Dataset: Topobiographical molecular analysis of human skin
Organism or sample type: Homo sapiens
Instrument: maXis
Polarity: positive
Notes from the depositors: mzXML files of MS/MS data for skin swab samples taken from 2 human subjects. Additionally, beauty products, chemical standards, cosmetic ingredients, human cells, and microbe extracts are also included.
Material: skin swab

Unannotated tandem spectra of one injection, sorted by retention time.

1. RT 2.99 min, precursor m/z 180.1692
(163.1324,100); (107.0695,69); (147.0452,46); (161.0590,21);
(133.0633,17); (119.0488,13); (101.0963,12); (118.0395,11);
(129.0205,11); (154.0761,11); (148.0464,10); (164.1361,10);
(146.0333,9); (111.0141,8); (159.0763,8); (90.0631,7);
(141.0705,7); (102.0908,6); (151.0629,6); (108.0743,6);
(115.0533,6); (138.0949,6)

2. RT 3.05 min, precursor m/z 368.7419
(360.2065,100); (236.1375,57); (367.2135,55); (360.7071,51);
(219.1242,26); (230.1137,22); (209.1528,20); (361.2040,20);
(218.1299,17); (366.1332,16); (237.1437,15); (252.1280,15);
(122.0642,15); (307.1729,14); (338.1885,14); (151.1121,14);
(367.1411,13); (296.1493,13); (274.1407,11); (287.1437,10);
(133.0903,9); (175.0913,9)

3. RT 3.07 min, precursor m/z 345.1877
(185.1138,100); (177.0915,68); (163.0744,45); (221.1130,32);
(137.0592,31); (105.0327,24); (195.1026,20); (343.1711,18);
(178.0952,16); (115.0565,15); (161.0584,14); (311.1365,13);
(155.0760,10); (124.0802,9); (179.1114,9); (135.0836,9);
(221.1491,9); (133.0826,8); (151.0384,8); (162.0655,8);
(106.0394,8); (123.0790,8)

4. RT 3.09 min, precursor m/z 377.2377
(171.1016,100); (189.1117,91); (125.0975,22); (248.1402,20);
(190.1154,13); (172.1058,8); (97.1012,7); (143.1073,7);
(150.0676,7); (149.0562,6); (151.0507,5); (245.1790,5);
(156.0765,4); (179.0703,4); (233.0911,4); (307.1906,4);
(145.0612,4); (177.1108,4); (191.1147,4); (191.0487,4);
(203.1206,4); (319.1098,4)

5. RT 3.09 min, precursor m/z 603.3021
(415.1621,100); (245.0703,48); (227.0580,38); (416.1680,29);
(263.0818,21); (209.0494,21); (417.1736,9); (246.0730,8);
(264.0894,7); (265.1067,5); (163.0452,5); (228.0635,5);
(181.0481,4); (191.0395,4); (356.1837,4); (433.1765,4);
(599.0566,3); (229.0490,3); (418.2443,3); (175.0294,3);
(202.2470,3); (307.1523,3)

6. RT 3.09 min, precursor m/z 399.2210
(211.0933,100); (185.1152,10); (212.0976,10); (239.0885,7);
(383.1629,7); (196.1079,5); (136.0837,5); (283.1488,5);
(261.0653,4); (225.1019,4); (361.1954,4); (211.1272,4);
(213.1078,4); (167.0693,4); (359.1014,4); (135.1137,4);
(195.0625,4); (245.0669,4); (156.0542,3); (303.0995,3);
(343.1132,3); (359.1730,3)

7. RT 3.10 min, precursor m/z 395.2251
(133.0842,100); (392.2016,88); (230.1199,83); (375.1948,76);
(208.1035,63); (241.1333,63); (264.1260,63); (166.0894,61);
(262.1394,61); (181.0511,59); (268.1283,59); (370.6575,59);
(175.0952,56); (350.1869,56); (99.0434,54); (105.0366,54);
(221.1432,54); (331.2343,54); (171.1140,51); (311.1689,51);
(357.1375,51); (129.0544,49)

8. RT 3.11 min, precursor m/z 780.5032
(764.4367,100); (763.4338,80); (265.1610,26); (603.2159,25);
(287.1506,24); (765.4344,24); (597.8650,18); (177.1121,17);
(722.0482,17); (222.1319,16); (449.1222,16); (496.2045,16);
(107.0718,15); (137.0689,15); (223.1345,15); (409.2182,15);
(414.2287,15); (606.1479,15); (125.0610,15); (173.0596,15);
(332.1975,15); (437.1611,15)

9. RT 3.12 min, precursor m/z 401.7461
(393.2112,100); (393.7140,36); (185.1123,31); (390.7300,25);
(239.0893,24); (382.7216,18); (391.2295,16); (382.2204,13);
(399.2470,11); (383.2258,11); (394.2171,11); (391.7240,10);
(349.1745,10); (383.1568,10); (305.1612,8); (399.1716,7);
(108.0512,7); (201.1289,7); (331.1221,7); (173.0570,7);
(203.0734,6); (219.1254,6)

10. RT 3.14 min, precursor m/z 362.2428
(177.1119,100); (133.0862,72); (163.0756,52); (243.1515,38);
(221.1385,35); (199.1261,32); (155.0978,32); (265.1652,26);
(340.2157,17); (343.1537,12); (102.0662,12); (146.0919,12);
(195.1260,10); (309.1936,10); (111.0720,10); (105.0337,9);
(327.2211,9); (219.1250,9); (353.2141,8); (178.1155,8);
(318.1984,8); (168.1096,7)

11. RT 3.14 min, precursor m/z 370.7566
(362.2215,100); (177.1112,49); (265.1662,39); (221.1404,38);
(243.1520,29); (133.0869,28); (211.1707,25); (363.2231,21);
(362.7203,20); (210.1160,17); (199.1254,16); (276.1523,16);
(188.1036,13); (134.0863,12); (329.1931,12); (166.0863,12);
(185.1144,11); (222.1378,11); (283.1723,11); (178.1176,9);
(200.1236,9); (208.1335,9)

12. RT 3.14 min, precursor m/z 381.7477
(373.2126,100); (362.2228,28); (373.7133,22); (370.7350,20);
(371.2353,13); (362.7258,11); (133.0851,10); (221.1361,10);
(379.2106,8); (177.1140,8); (210.1133,7); (217.0821,7);
(353.1435,7); (363.2259,7); (188.1061,6); (351.2014,6);
(371.7292,6); (374.2167,6); (218.0997,5); (309.7782,5);
(213.1775,5); (166.0877,5)

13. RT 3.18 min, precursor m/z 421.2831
(412.7470,100); (415.2236,98); (404.2332,64); (413.2493,44);
(415.7247,38); (413.7453,27); (133.0854,21); (404.7367,21);
(285.1633,20); (368.7196,11); (195.1236,10); (231.1224,10);
(318.1625,9); (131.0724,9); (263.1486,9); (274.1402,9);
(307.1777,9); (405.2470,9); (393.2091,8); (239.0901,8);
(365.1435,8); (391.1905,8)

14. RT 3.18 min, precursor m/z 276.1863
(232.1807,100); (233.1838,25); (107.0492,19); (221.1345,10);
(108.0657,10); (147.0869,9); (234.1852,9); (95.0627,9);
(119.0910,9); (134.0850,9); (186.1805,9); (104.9593,8);
(113.0575,8); (149.0222,8); (258.1887,8); (150.1251,8);
(205.1869,8); (258.1568,8); (159.9402,7); (199.1040,7);
(232.2572,7); (233.1034,7)

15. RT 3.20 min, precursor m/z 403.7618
(395.2272,100); (395.7267,65); (384.2362,62); (392.7506,57);
(393.2527,37); (384.7383,28); (276.1548,23); (232.1305,16);
(393.7500,15); (342.2005,14); (254.1490,14); (385.2361,14);
(396.2229,14); (133.0854,12); (239.0866,11); (233.0748,11);
(145.0780,9); (218.0967,9); (188.0983,9); (243.1194,9);
(359.1805,9); (393.2065,9)

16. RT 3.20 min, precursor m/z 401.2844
(395.2255,100); (392.7502,100); (384.2325,71); (393.2503,69);
(395.7268,36); (384.7360,28); (232.1309,19); (373.2131,16);
(185.1153,15); (177.1134,14); (188.1016,14); (230.1561,14);
(393.7473,13); (133.0885,13); (239.0905,12); (385.2311,12);
(221.1403,10); (398.9196,9); (102.0647,9); (298.6714,9);
(381.4603,9); (219.1168,8)

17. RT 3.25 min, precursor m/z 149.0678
(105.0339,100); (106.0369,53); (128.0198,15)

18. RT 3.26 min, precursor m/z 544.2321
(181.0502,100); (343.1008,29); (337.1054,27); (185.0803,21);
(153.0540,20); (199.0603,17); (344.1081,10); (283.1710,10);
(133.0855,9); (93.0375,8); (182.0525,8); (155.0714,8);
(243.1211,8); (140.0431,7); (241.0696,7); (293.0971,6);
(157.0775,6); (514.2849,6); (99.0484,6); (343.1537,5);
(111.0429,5); (219.1275,5)

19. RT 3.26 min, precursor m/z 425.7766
(417.2383,100); (414.7631,40); (415.2657,33); (417.7440,28);
(133.0844,26); (406.7482,20); (406.2451,19); (418.7506,15);
(305.1614,14); (254.1379,13); (415.2201,13); (186.1153,12);
(177.1113,12); (423.7757,11); (276.1537,10); (418.2497,10);
(221.1337,9); (166.0907,9); (102.0667,8); (111.0686,8);
(169.1018,8); (188.1033,8)

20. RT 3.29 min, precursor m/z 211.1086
(149.0604,100); (105.0326,38); (150.0636,18); (140.0740,8);
(154.0959,7); (169.0735,7); (165.0647,7); (181.0874,7);
(145.0182,7); (122.0381,6); (178.9174,6); (168.9934,6);
(175.1243,6); (153.0920,5); (106.0334,5)

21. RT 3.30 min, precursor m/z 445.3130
(439.2549,100); (436.7744,68); (437.2780,37); (428.2595,32);
(437.7728,20); (177.1135,19); (133.0871,18); (439.7505,18);
(233.0769,16); (428.7627,14); (295.6888,14); (232.1270,13);
(440.7559,12); (221.1388,11); (443.1972,11); (434.7452,10);
(117.0903,8); (437.2096,8); (111.0770,8); (197.1116,8);
(199.0927,8); (274.0993,8)

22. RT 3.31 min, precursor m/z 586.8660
(578.3188,100); (584.8635,89); (584.3611,67); (133.0858,66);
(575.8449,65); (578.8250,63); (576.3441,48); (567.3311,36);
(437.2371,33); (239.1523,31); (525.2845,30); (576.8444,30);
(287.1507,29); (111.0424,28); (181.0497,27); (288.1555,27);
(305.1605,26); (579.3268,26); (271.1645,23); (415.2491,23);
(177.0659,23); (155.0706,22)

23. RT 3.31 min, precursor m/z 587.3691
(578.3189,100); (133.0858,43); (575.8401,38); (578.8293,35);
(584.8558,35); (584.3615,30); (579.3232,28); (481.2533,23);
(295.1635,23); (349.1834,20); (576.3401,20); (437.2342,18);
(585.8556,18); (525.2949,18); (261.1307,17); (579.8259,16);
(482.2710,15); (490.2746,15); (565.2817,15); (305.1542,14);
(323.1859,13); (201.0359,13)

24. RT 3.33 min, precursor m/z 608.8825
(600.3337,100); (600.8400,63); (606.3673,59); (597.8568,57);
(606.8732,41); (305.1582,36); (607.3701,33); (589.3465,29);
(598.3569,21); (393.2078,21); (607.2899,18); (598.8609,17);
(261.1280,16); (99.0444,14); (365.1385,14); (400.1476,14);
(539.7002,14); (119.0519,14); (525.2888,14); (601.3384,14);
(307.1624,13); (366.1356,13)

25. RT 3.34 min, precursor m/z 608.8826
(606.3702,100); (606.8696,91); (600.3351,70); (597.8578,56);
(600.8399,49); (607.3802,33); (133.0857,32); (598.3569,28);
(589.3345,27); (305.1509,23); (598.8667,23); (601.3354,22);
(217.1021,21); (589.8533,21); (565.2897,20); (393.2122,19);
(331.1806,18); (243.1223,16); (601.8373,16); (277.0926,14);
(481.2560,14); (283.1801,13)

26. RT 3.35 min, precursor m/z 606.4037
(597.8559,100); (600.3323,94); (598.3550,86); (600.8364,84);
(437.2367,71); (133.0844,68); (177.1162,39); (598.8604,35);
(221.1401,34); (393.2110,34); (601.3372,32); (597.5126,25);
(200.1009,24); (481.2545,24); (586.3026,21); (307.1869,20);
(591.7986,20); (237.1333,19); (310.1034,19); (389.1048,19);
(528.6992,19); (548.8931,19)

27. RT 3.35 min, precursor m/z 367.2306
(365.1362,100); (251.1246,32); (365.1875,24); (309.1705,18);
(167.0671,14); (291.1561,14); (262.0974,10); (121.0362,9);
(341.1418,9); (205.0842,9); (348.1874,8); (165.0593,8);
(265.0669,8); (287.0898,8); (238.1539,8); (265.1357,8);
(277.1356,8); (295.0983,8); (223.0928,7); (294.1462,7);
(350.2090,7); (206.0733,7)

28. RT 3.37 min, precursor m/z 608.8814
(133.0851,100); (597.8514,53); (91.0449,38); (607.2350,36);
(113.0587,34); (177.1118,34); (606.3710,33); (567.3441,30);
(600.3328,30); (600.8276,30); (393.2131,28); (589.3379,28);
(598.8564,27); (606.8676,27); (607.1678,27); (251.1639,25);
(283.1763,25); (221.1382,25); (305.1551,25); (265.1522,24);
(476.3141,22); (598.3513,22)

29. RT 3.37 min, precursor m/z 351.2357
(349.1604,100); (348.8261,90); (118.0624,80); (141.0519,77);
(127.0430,73); (171.1034,73); (291.1530,73); (151.0407,70);
(291.0818,70); (115.0553,67); (141.1275,67); (151.0945,67);
(253.1528,67); (167.9969,63); (181.0535,63); (193.0515,63);
(195.1011,63); (245.1413,63); (310.2643,63); (333.2071,63);
(349.2007,43)

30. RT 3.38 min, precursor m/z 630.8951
(628.3846,100); (628.8845,98); (619.8708,66); (622.3483,46);
(629.3877,40); (622.8519,34); (620.3765,30); (437.2350,27);
(623.3566,26); (620.8792,19); (133.0859,18); (261.1348,15);
(591.3055,13); (611.3590,13); (349.1877,12); (624.3347,12);
(481.2668,11); (477.1219,11); (621.3763,10); (393.2078,9);
(544.0596,9); (177.0949,9)

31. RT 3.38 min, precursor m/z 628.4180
(619.8654,100); (622.3485,91); (620.3676,64); (133.0855,41);
(622.8461,39); (620.8752,38); (113.0574,25); (623.3471,24);
(199.0967,23); (217.1083,22); (626.2953,22); (481.2618,20);
(593.8802,20); (167.0706,19); (534.7095,19); (111.0446,17);
(191.0651,17); (209.0781,17); (437.2454,17); (513.5410,17);
(283.1835,17); (611.8481,17)

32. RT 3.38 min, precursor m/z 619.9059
(611.3526,100); (337.1014,81); (305.1427,79); (611.8548,75);
(525.2965,58); (617.5421,58); (349.1900,54); (321.0518,50);
(419.2206,50); (522.2869,48); (609.3384,48); (420.2389,46);
(577.3637,46); (358.1429,44); (390.1684,44); (443.1254,44);
(502.8116,44); (528.0869,44); (529.1932,44); (612.3528,44);
(133.0880,42); (204.1372,42)

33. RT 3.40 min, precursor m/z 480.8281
(177.1126,100); (472.7922,99); (472.2885,78); (133.0854,71);
(296.1898,47); (221.1387,42); (134.0895,40); (295.6852,40);
(428.2625,39); (274.1781,38); (429.2531,34); (137.0572,30);
(252.1604,27); (211.0770,26); (111.0748,25); (254.1411,25);
(265.1690,25); (318.1976,25); (361.7229,25); (471.8054,25);
(473.2914,25); (230.1512,25)

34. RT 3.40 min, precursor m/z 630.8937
(628.8835,100); (628.3804,92); (620.3729,90); (133.0843,76);
(619.8815,66); (622.3535,63); (349.1816,59); (177.1139,56);
(629.3795,50); (217.1062,47); (622.8622,44); (628.2095,44);
(393.2054,42); (623.3491,42); (305.1602,40); (195.1193,37);
(419.2255,33); (365.1338,32); (375.2058,31); (620.8517,30);
(239.1490,29); (299.0459,28)

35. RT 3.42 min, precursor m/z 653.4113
(641.8845,100); (651.4026,96); (650.8943,91); (644.3636,83);
(650.3948,73); (644.8637,69); (642.3849,66); (133.0862,61);
(337.1005,60); (645.3615,47); (261.1318,43); (437.2371,43);
(651.8929,37); (525.2866,36); (305.1541,30); (650.3409,30);
(481.2613,29); (239.1385,28); (243.1246,28); (393.2173,28);
(642.8796,28); (395.2390,27)

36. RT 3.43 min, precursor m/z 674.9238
(672.4090,100); (672.9153,77); (673.4112,53); (663.8958,42);
(664.3961,36); (666.8756,26); (664.9037,24); (133.0857,21);
(667.3782,19); (365.1396,16); (666.3724,15); (672.3504,12);
(349.1812,12); (195.1239,11); (199.0977,11); (653.3511,11);
(261.1354,10); (121.0647,9); (335.1834,9); (343.1021,9);
(437.2391,8); (481.2574,8)

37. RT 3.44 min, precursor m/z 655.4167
(652.8714,100); (653.3734,48); (653.8751,26); (652.3436,23);
(644.3650,19); (133.0831,17); (119.0844,13); (481.2719,13);
(261.1355,13); (437.2331,13); (633.3854,11); (415.2530,10);
(354.1641,10); (393.2198,10); (207.0678,10); (653.2203,10);
(97.0678,9); (142.1024,9); (176.0778,9); (183.1033,9);
(534.6683,9); (182.0864,9)

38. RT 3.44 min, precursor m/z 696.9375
(694.9254,100); (695.4188,91); (694.4246,82); (351.2191,49);
(688.9001,37); (133.0837,36); (305.1480,35); (437.2276,35);
(685.9075,35); (261.1352,33); (429.1132,31); (688.3895,31);
(169.1095,29); (196.1357,29); (694.2221,28); (324.1944,27);
(373.1919,27); (635.3062,27); (399.0943,26); (663.3305,26);
(675.3615,26); (687.4106,26)

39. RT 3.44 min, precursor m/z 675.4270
(672.4105,100); (664.3968,64); (672.9086,64); (666.3745,43);
(673.4083,43); (663.8952,32); (673.9037,28); (365.1342,27);
(437.2350,26); (177.1118,24); (349.1809,22); (666.8759,20);
(133.0877,20); (335.1894,19); (664.8961,17); (653.3450,14);
(393.2096,14); (655.4072,14); (305.1567,13); (667.3704,13);
(481.2616,12); (482.2581,11)

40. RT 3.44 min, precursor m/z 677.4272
(674.8877,100); (675.3861,74); (674.3608,29); (675.8898,29);
(666.8701,26); (666.3727,23); (133.0867,20); (437.2406,17);
(525.2967,14); (177.1125,11); (349.1896,11); (393.2100,10);
(673.9294,10); (217.1066,10); (365.1370,10); (261.1299,10);
(667.3764,9); (429.2079,8); (331.1125,8); (367.2156,8);
(337.1064,7); (555.5416,7)

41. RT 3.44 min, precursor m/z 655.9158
(652.8684,100); (133.0856,47); (653.3718,41); (652.3354,33);
(638.2361,25); (645.3740,25); (569.3281,24); (177.1125,22);
(375.2034,21); (653.2288,21); (89.0603,20); (514.2892,20);
(337.0998,20); (416.2665,20); (205.0473,19); (331.1737,19);
(613.1923,19); (644.3635,19); (216.1252,18); (102.0567,17);
(155.0748,17); (199.1488,17)

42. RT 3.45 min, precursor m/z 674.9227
(672.4090,100); (672.9112,69); (673.4160,34); (666.3726,19);
(393.2075,17); (525.2831,14); (666.8721,14); (305.1565,13);
(261.1338,13); (437.2345,12); (129.0516,11); (133.0854,11);
(664.8984,11); (655.3866,10); (177.1106,9); (665.3987,9);
(667.3613,9); (311.1022,9); (664.4000,9); (323.1509,9);
(349.1771,9); (375.2130,9)

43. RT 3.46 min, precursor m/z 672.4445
(133.0853,100); (666.3773,75); (663.8963,67); (481.2668,37);
(305.1580,35); (219.1521,33); (349.1898,32); (664.8950,31);
(177.1114,30); (666.8986,29); (655.3818,26); (393.2133,26);
(664.4083,26); (119.0497,25); (437.2387,24); (199.0955,23);
(159.0814,21); (296.1992,21); (525.2888,21); (107.0491,21);
(131.0724,21); (206.0735,21)

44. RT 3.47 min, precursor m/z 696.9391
(694.4200,100); (685.9109,96); (694.9227,85); (695.4255,84);
(688.3880,46); (686.4122,32); (688.8928,25); (349.1833,23);
(133.0840,22); (481.2621,19); (569.3079,18); (686.9133,18);
(437.2372,14); (689.4059,14); (393.2090,13); (693.3358,13);
(525.3026,12); (337.1037,11); (221.1344,11); (305.1619,11);
(689.3607,11); (662.3528,10)

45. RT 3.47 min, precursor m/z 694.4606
(688.3879,100); (686.4055,90); (133.0881,74); (685.9129,62);
(437.2365,58); (481.2706,56); (177.1116,48); (239.1304,38);
(420.2308,35); (569.2996,33); (687.4081,33); (689.8745,32);
(349.1782,31); (686.9122,30); (514.1856,30); (591.3135,30);
(178.1221,29); (525.2847,28); (155.0713,27); (305.1604,25);
(206.1134,24); (298.1562,24)

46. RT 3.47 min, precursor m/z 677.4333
(674.8828,100); (675.3881,75); (365.1344,48); (133.0859,44);
(675.8953,37); (674.3599,24); (673.4062,23); (337.1013,22);
(225.1108,22); (666.3763,21); (675.2633,21); (177.1132,20);
(343.0978,20); (155.0694,18); (452.1820,18); (569.3161,18);
(199.0927,17); (221.1350,17); (335.1827,17); (672.5588,17);
(179.1061,16); (396.2318,16)

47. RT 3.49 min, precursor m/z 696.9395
(694.9213,100); (694.4228,86); (695.4238,35); (685.9091,33);
(688.3879,22); (437.2353,21); (195.1195,17); (481.2589,15);
(688.8905,15); (393.2103,15); (133.0862,14); (686.4096,12);
(525.2856,11); (261.1321,10); (305.1590,9); (177.1103,9);
(686.8887,8); (99.0439,8); (131.0700,8); (349.1856,7);
(677.9023,7); (159.9501,7)

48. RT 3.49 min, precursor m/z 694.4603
(686.4131,100); (133.0847,76); (685.9118,68); (113.0574,58);
(688.3869,51); (437.2344,49); (677.3849,48); (261.1318,44);
(131.0716,42); (688.8847,42); (151.0379,40); (177.1116,38);
(287.1452,37); (331.1906,37); (525.2827,34); (375.1992,33);
(569.3123,33); (393.2134,31); (481.2690,31); (545.1452,31);
(233.0788,29); (687.9154,29)

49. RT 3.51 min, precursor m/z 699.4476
(697.2448,100); (133.0854,78); (696.9011,48); (697.3990,41);
(688.3831,35); (696.3783,24); (177.1120,23); (696.2476,23);
(697.8672,22); (353.2124,21); (343.1496,20); (697.9084,20);
(243.1191,18); (393.2079,17); (155.0710,17); (91.0449,15);
(287.1470,15); (315.1744,15); (371.2292,15); (247.1407,15);
(696.7157,14); (267.1619,13)

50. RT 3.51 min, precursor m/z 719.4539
(716.9399,100); (716.4354,85); (717.4385,47); (707.9271,32);
(133.0858,31); (710.3973,23); (708.4252,22); (305.1587,21);
(437.2352,19); (261.1260,17); (711.9179,15); (717.9485,15);
(349.1823,15); (481.2629,15); (199.0945,14); (217.1022,13);
(710.8939,13); (155.0671,12); (309.1928,12); (177.1137,11);
(569.3071,11); (131.0722,10)

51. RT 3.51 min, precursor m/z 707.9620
(133.0860,100); (365.1392,79); (177.1075,42); (95.0490,36);
(699.4102,36); (321.3366,28); (379.1025,27); (364.0837,26);
(375.2004,26); (591.1938,26); (593.3082,26); (692.5447,26);
(365.2292,24); (131.0741,23); (437.2354,23); (534.1437,23);
(165.0950,22); (298.1112,22); (301.1224,22); (367.1317,22);
(699.5051,22); (103.0532,21)

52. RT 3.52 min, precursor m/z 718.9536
(716.4383,100); (716.9388,74); (717.4384,34); (343.1026,27);
(181.0490,23); (707.9159,17); (708.4210,17); (373.1739,16);
(133.0842,15); (177.1149,13); (199.0618,12); (283.1758,9);
(710.9115,9); (233.0869,9); (613.3300,9); (130.1067,8);
(698.3860,8); (437.2389,7); (232.1328,7); (373.1265,7);
(637.2618,7); (711.4464,7)

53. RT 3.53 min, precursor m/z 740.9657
(738.4478,100); (738.9485,92); (739.4517,54); (133.0855,41);
(729.9381,33); (730.4316,25); (481.2596,24); (732.4053,22);
(437.2330,22); (349.1810,19); (420.2291,18); (177.1123,17);
(261.1273,17); (199.0926,15); (739.3175,15); (393.2119,14);
(239.1490,14); (331.1753,13); (217.1066,13); (732.9160,13);
(733.4156,13); (738.3903,13)

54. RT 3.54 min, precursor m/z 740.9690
(738.4495,100); (738.9503,52); (739.4495,42); (732.4133,20);
(729.9343,17); (525.2793,11); (437.2355,10); (730.9342,9);
(739.2220,9); (133.0877,8); (730.4323,8); (592.1425,8);
(733.4292,8); (261.1283,8); (731.4359,8); (737.9914,8);
(221.1373,7); (249.1423,7); (283.1689,7); (477.2327,7);
(613.3354,6); (732.9112,6)

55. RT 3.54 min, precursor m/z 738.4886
(133.0864,100); (729.9294,100); (305.1548,56); (481.2662,54);
(525.2914,46); (199.0927,39); (609.3191,39); (730.4359,38);
(177.1091,37); (349.1844,35); (571.3294,35); (331.1744,33);
(394.1964,33); (547.2784,33); (642.2205,33); (732.9184,31);
(95.0482,30); (136.1069,30); (165.0901,30); (507.2772,30);
(732.4033,30); (212.1250,29)

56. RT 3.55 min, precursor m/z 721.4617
(718.9134,100); (133.0857,84); (719.4099,46); (719.9194,44);
(416.2422,39); (187.1175,32); (344.1082,31); (454.5316,31);
(648.5946,29); (718.7718,29); (113.0587,28); (132.0987,28);
(283.1789,28); (571.0706,28); (646.3990,28); (130.0728,27);
(197.0501,27); (198.1513,27); (394.1175,27); (663.2692,27);
(674.1324,27); (718.5212,27)

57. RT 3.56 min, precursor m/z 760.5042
(482.2650,100); (133.0846,88); (177.1133,84); (181.0521,82);
(751.9564,82); (343.1027,80); (754.9261,63); (287.1552,59);
(155.0970,57); (305.1533,57); (569.3160,57); (339.0764,52);
(752.4540,52); (753.2912,52); (265.1642,50); (393.2083,50);
(437.2369,50); (221.1403,48); (525.2870,48); (613.3467,48);
(113.0652,46); (199.1123,46)

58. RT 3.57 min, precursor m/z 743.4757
(740.9274,100); (741.9265,84); (133.0844,61); (741.4261,54);
(166.0930,35); (365.7286,35); (129.0657,34); (369.1051,33);
(149.0587,32); (199.0804,32); (326.3315,32); (361.6717,32);
(407.1858,32); (558.6105,32); (740.0181,32); (201.1176,31);
(601.2045,31); (740.3209,31); (185.0806,29); (213.1281,29);
(225.1228,29); (535.2201,29)

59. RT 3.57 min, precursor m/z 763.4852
(760.4584,100); (133.0843,63); (760.9594,62); (761.4636,53);
(182.0530,39); (752.4431,34); (525.2940,33); (199.0955,31);
(181.0526,27); (754.4243,23); (481.2703,22); (437.2316,21);
(393.2187,21); (482.2623,21); (613.3320,21); (344.1035,20);
(343.1001,19); (753.4398,18); (761.9633,16); (359.0976,15);
(604.0010,15); (189.0862,14)

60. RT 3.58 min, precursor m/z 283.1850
(107.0488,100); (147.0799,24); (189.1273,22); (190.1334,21);
(223.0961,19); (108.0531,11); (133.0646,9); (117.0882,8);
(209.1213,8); (121.0647,7); (247.2035,7); (149.1338,7);
(196.1358,7); (157.1314,7); (197.1143,7); (203.1427,7);
(208.9460,7); (125.0610,6); (131.0906,6); (181.1929,6);
(109.0641,6); (236.1547,6)
